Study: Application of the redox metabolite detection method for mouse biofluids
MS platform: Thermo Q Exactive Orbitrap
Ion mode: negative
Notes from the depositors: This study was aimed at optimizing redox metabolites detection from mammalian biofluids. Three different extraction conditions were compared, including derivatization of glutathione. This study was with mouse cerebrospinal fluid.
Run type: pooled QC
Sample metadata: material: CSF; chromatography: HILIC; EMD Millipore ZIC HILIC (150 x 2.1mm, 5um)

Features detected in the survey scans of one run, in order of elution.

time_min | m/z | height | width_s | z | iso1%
7.90 | 316.037 | 2.8e4 | 8 | - | -
7.92 | 337.058 | 1.0e5 | 14 | - | -
7.93 | 104.007 | 1.7e5 | 18 | - | -
7.93 | 263.058 | 1.1e5 | 11 | - | -
7.93 | 133.014 | 8.5e4 | 42 | - | -
7.93 | 152.996 | 7.7e4 | 18 | - | -
7.93 | 228.009 | 6.8e4 | 14 | - | -
7.93 | 364.991 | 5.5e4 | 3 | - | -
7.93 | 379.003 | 5.2e4 | 13 | - | -
7.93 | 317.032 | 5.2e4 | 12 | - | -
7.93 | 216.954 | 5.1e4 | 6 | - | -
7.93 | 202.036 | 4.9e4 | 30 | - | -
7.93 | 116.983 | 4.2e4 | 21 | - | -
7.93 | 179.056 | 3.9e4 | 57 | - | -
7.93 | 246.057 | 3.5e4 | 10 | - | -
7.93 | 187.025 | 3.4e4 | 11 | - | -
7.93 | 353.036 | 3.3e4 | 14 | - | -
7.93 | 214.956 | 3.1e4 | 6 | - | -
7.93 | 365.084 | 2.7e4 | 11 | - | -
7.93 | 294.083 | 2.5e4 | 8 | - | -
7.93 | 262.062 | 2.5e4 | 5 | - | -
7.95 | 201.052 | 3.1e5 | 15 | - | -
7.95 | 92.928 | 1.7e5 | 29 | - | -
7.95 | 341.019 | 1.2e5 | 13 | 1 | 12
7.95 | 163.032 | 1.2e5 | 14 | - | -
7.95 | 299.062 | 1.1e5 | 14 | - | -
7.95 | 315.034 | 1.0e5 | 24 | - | -
7.95 | 328.061 | 8.0e4 | 22 | 1 | 28
7.95 | 215.033 | 7.4e4 | 21 | - | -
7.95 | 229.997 | 6.0e4 | 12 | - | -
7.95 | 105.008 | 5.5e4 | 17 | - | -
7.95 | 535.053 | 5.3e4 | 14 | - | -
7.95 | 373.063 | 4.6e4 | 21 | - | -
7.95 | 193.008 | 4.6e4 | 6 | - | -
7.95 | 507.058 | 4.6e4 | 9 | 1 | 46
7.95 | 173.082 | 4.4e4 | 20 | - | -
7.95 | 148.994 | 3.4e4 | 6 | - | -
7.95 | 200.020 | 2.8e4 | 12 | - | -
7.98 | 75.009 | 4.1e5 | 9 | - | -
7.98 | 135.023 | 1.5e5 | 15 | - | -
7.98 | 377.034 | 1.1e5 | 24 | 1 | 21
7.98 | 213.982 | 6.2e4 | 84 | - | -
7.98 | 316.982 | 3.6e4 | 6 | - | -
7.98 | 418.996 | 3.3e4 | 9 | - | -
7.98 | 277.145 | 3.0e4 | 5 | - | -
7.98 | 217.030 | 3.0e4 | 6 | - | -
7.98 | 337.018 | 2.9e4 | 6 | - | -
7.98 | 226.018 | 2.8e4 | 9 | - | -
8.00 | 211.001 | 8.2e4 | 18 | - | -
8.00 | 479.063 | 4.5e4 | 14 | - | -
8.00 | 117.056 | 2.9e4 | 17 | - | -
8.03 | 115.076 | 3.9e5 | 27 | - | -
8.03 | 96.977 | 1.1e5 | 24 | - | -
8.03 | 308.067 | 1.0e5 | 15 | - | -
8.03 | 149.097 | 5.0e4 | 109 | - | -
8.03 | 310.067 | 4.7e4 | 12 | - | -
8.03 | 88.040 | 4.2e4 | 8 | - | -
8.03 | 323.079 | 3.9e4 | 12 | - | -
8.03 | 351.055 | 3.9e4 | 15 | - | -
8.03 | 96.922 | 2.8e4 | 12 | - | -
8.03 | 310.998 | 2.7e4 | 11 | - | -
8.03 | 223.134 | 2.5e4 | 9 | - | -
8.05 | 135.021 | 1.2e5 | 9 | - | -
8.05 | 136.035 | 1.1e5 | 7 | - | -
8.05 | 350.054 | 3.3e4 | 9 | - | -
8.05 | 352.058 | 3.2e4 | 4 | - | -
8.05 | 194.082 | 2.7e4 | 8 | - | -
8.05 | 227.480 | 2.7e4 | 8 | - | -
8.05 | 295.054 | 2.5e4 | 6 | - | -
8.05 | 305.050 | 2.3e4 | 6 | - | -
8.07 | 250.980 | 5.8e4 | 4 | - | -
8.08 | 309.063 | 3.8e5 | 15 | - | -
8.08 | 313.023 | 2.8e5 | 15 | - | -
8.08 | 309.046 | 2.4e5 | 15 | - | -
8.08 | 320.998 | 1.3e5 | 15 | - | -
8.08 | 287.038 | 8.5e4 | 21 | - | -
8.08 | 323.060 | 4.2e4 | 11 | - | -
8.08 | 350.073 | 3.4e4 | 4 | - | -
8.08 | 294.179 | 3.1e4 | 12 | - | -
8.08 | 234.158 | 3.0e4 | 4 | - | -
8.08 | 326.073 | 3.0e4 | 4 | - | -
8.08 | 344.990 | 2.9e4 | 4 | - | -
8.08 | 112.999 | 2.6e4 | 9 | - | -
8.08 | 297.244 | 2.5e4 | 6 | - | -
8.10 | 226.012 | 1.8e5 | 29 | - | -
8.10 | 316.991 | 6.6e4 | 14 | - | -
8.10 | 170.053 | 6.4e4 | 12 | - | -
8.10 | 250.947 | 5.7e4 | 11 | - | -
8.10 | 204.981 | 5.0e4 | 9 | - | -
8.10 | 297.023 | 3.3e4 | 6 | - | -
8.10 | 343.052 | 2.6e4 | 9 | - | -
8.10 | 283.257 | 2.4e4 | 4 | - | -
8.12 | 445.051 | 2.4e4 | 6 | - | -
8.13 | 271.067 | 2.8e5 | 13 | 1 | 13
8.13 | 194.986 | 1.9e5 | 20 | - | -
8.13 | 157.012 | 7.7e4 | 29 | - | -
8.13 | 181.985 | 7.2e4 | 20 | - | -
8.13 | 244.023 | 6.3e4 | 6 | - | -
8.13 | 135.049 | 5.5e4 | 7 | - | -
8.13 | 391.001 | 5.1e4 | 9 | - | -
8.13 | 199.805 | 4.8e4 | 26 | - | -
8.13 | 252.944 | 4.6e4 | 9 | - | -
8.13 | 548.953 | 3.7e4 | 14 | 1 | 46
8.13 | 353.005 | 3.3e4 | 9 | - | -
8.13 | 249.025 | 3.3e4 | 15 | - | -
8.13 | 340.204 | 2.9e4 | 15 | - | -
8.13 | 277.145 | 2.7e4 | 9 | - | -
8.13 | 162.839 | 2.7e4 | 11 | - | -
8.13 | 270.252 | 2.3e4 | 7 | - | -
8.15 | 279.040 | 6.5e4 | 11 | - | -
8.15 | 135.037 | 1.9e5 | 11 | - | -
8.15 | 145.008 | 1.5e5 | 4 | - | -
8.15 | 426.938 | 1.5e5 | 3 | 1 | 14
8.15 | 94.925 | 1.4e5 | 27 | - | -
8.15 | 132.868 | 1.2e5 | 11 | - | -
8.15 | 351.008 | 9.7e4 | 11 | - | -
8.15 | 279.037 | 9.7e4 | 13 | - | -
8.15 | 197.808 | 8.8e4 | 29 | - | -
8.15 | 353.054 | 7.9e4 | 21 | - | -
8.15 | 157.037 | 7.1e4 | 15 | - | -
8.15 | 195.811 | 7.1e4 | 24 | - | -
8.15 | 273.959 | 7.0e4 | 12 | - | -
8.15 | 294.053 | 6.7e4 | 13 | - | -
8.15 | 167.988 | 5.8e4 | 15 | - | -
8.15 | 135.045 | 5.8e4 | 50 | - | -
8.15 | 216.993 | 5.5e4 | 18 | - | -
8.15 | 135.047 | 5.4e4 | 6 | - | -
8.15 | 229.987 | 5.2e4 | 4 | - | -
8.15 | 451.069 | 4.9e4 | 7 | - | -
8.15 | 249.042 | 4.9e4 | 7 | - | -
8.15 | 160.842 | 4.1e4 | 6 | - | -
8.15 | 91.040 | 4.1e4 | 18 | - | -
8.15 | 74.962 | 3.8e4 | 14 | - | -
8.15 | 290.990 | 3.6e4 | 4 | - | -
8.15 | 194.997 | 3.6e4 | 10 | - | -
8.15 | 276.987 | 3.2e4 | 6 | - | -
8.15 | 408.967 | 3.1e4 | 14 | - | -
8.15 | 431.032 | 3.0e4 | 4 | - | -
8.15 | 314.026 | 3.0e4 | 10 | - | -
8.15 | 211.134 | 3.0e4 | 23 | - | -
8.15 | 309.072 | 2.7e4 | 9 | - | -
8.15 | 350.975 | 2.7e4 | 4 | - | -
8.15 | 381.048 | 2.7e4 | 5 | - | -
8.15 | 311.062 | 2.6e4 | 7 | - | -
8.15 | 136.863 | 2.5e4 | 6 | - | -
8.15 | 506.074 | 2.4e4 | 6 | - | -
8.15 | 362.993 | 2.4e4 | 4 | - | -
8.15 | 315.020 | 2.4e4 | 5 | - | -
8.15 | 349.058 | 2.4e4 | 4 | - | -
8.15 | 291.053 | 2.3e4 | 5 | - | -
8.15 | 371.047 | 2.3e4 | 4 | - | -
8.17 | 309.916 | 1.1e5 | 17 | - | -
8.17 | 315.057 | 9.5e4 | 12 | - | -
8.17 | 364.991 | 5.1e4 | 5 | - | -
8.17 | 260.992 | 5.0e4 | 4 | - | -
8.17 | 334.059 | 4.2e4 | 16 | - | -
8.17 | 334.992 | 3.1e4 | 8 | - | -
8.18 | 546.958 | 3.6e5 | 13 | 1 | 31
8.18 | 180.991 | 2.4e5 | 14 | - | -
8.18 | 239.004 | 2.4e5 | 16 | - | -
8.18 | 214.997 | 1.8e5 | 15 | - | -
8.18 | 289.037 | 1.7e5 | 8 | 1 | 15
8.18 | 182.988 | 8.1e4 | 17 | - | -
8.18 | 238.007 | 6.7e4 | 9 | - | -
8.18 | 323.043 | 6.2e4 | 13 | - | -
8.18 | 288.041 | 4.8e4 | 12 | - | -
8.18 | 416.947 | 4.6e4 | 6 | - | -
8.18 | 303.975 | 4.4e4 | 3 | - | -
8.18 | 302.026 | 4.3e4 | 13 | - | -
8.18 | 364.978 | 4.0e4 | 5 | - | -
8.18 | 367.050 | 3.8e4 | 8 | - | -
8.18 | 182.009 | 3.7e4 | 15 | - | -
8.18 | 326.188 | 3.7e4 | 3 | - | -
8.18 | 310.050 | 3.5e4 | 10 | - | -
8.18 | 318.064 | 3.5e4 | 8 | - | -
8.18 | 563.949 | 3.2e4 | 9 | - | -
8.18 | 245.043 | 2.8e4 | 9 | - | -
8.18 | 391.033 | 2.8e4 | 8 | - | -
8.18 | 269.213 | 2.8e4 | 4 | - | -
8.18 | 316.982 | 2.6e4 | 11 | - | -
8.18 | 321.985 | 2.6e4 | 4 | - | -
8.18 | 410.964 | 2.4e4 | 7 | - | -
8.20 | 134.865 | 4.8e4 | 33 | - | -
8.20 | 154.087 | 3.8e4 | 42 | - | -
8.20 | 155.071 | 3.3e4 | 41 | - | -
8.20 | 107.991 | 3.1e4 | 20 | - | -
8.20 | 329.062 | 2.7e4 | 5 | - | -
8.20 | 331.029 | 2.5e4 | 15 | - | -
8.20 | 248.978 | 2.5e4 | 12 | - | -
8.23 | 161.009 | 2.3e5 | 57 | - | -
8.23 | 291.036 | 1.6e5 | 15 | - | -
8.23 | 337.041 | 1.6e5 | 20 | - | -
8.23 | 202.973 | 7.9e4 | 14 | - | -
8.23 | 411.978 | 4.9e4 | 11 | - | -
8.25 | 110.025 | 2.6e5 | 60 | - | -
8.25 | 144.006 | 2.2e5 | 23 | - | -
8.25 | 145.009 | 1.2e5 | 6 | - | -
8.25 | 303.034 | 8.4e4 | 15 | - | -
8.25 | 348.056 | 6.4e4 | 23 | - | -
8.25 | 191.039 | 6.2e4 | 21 | - | -
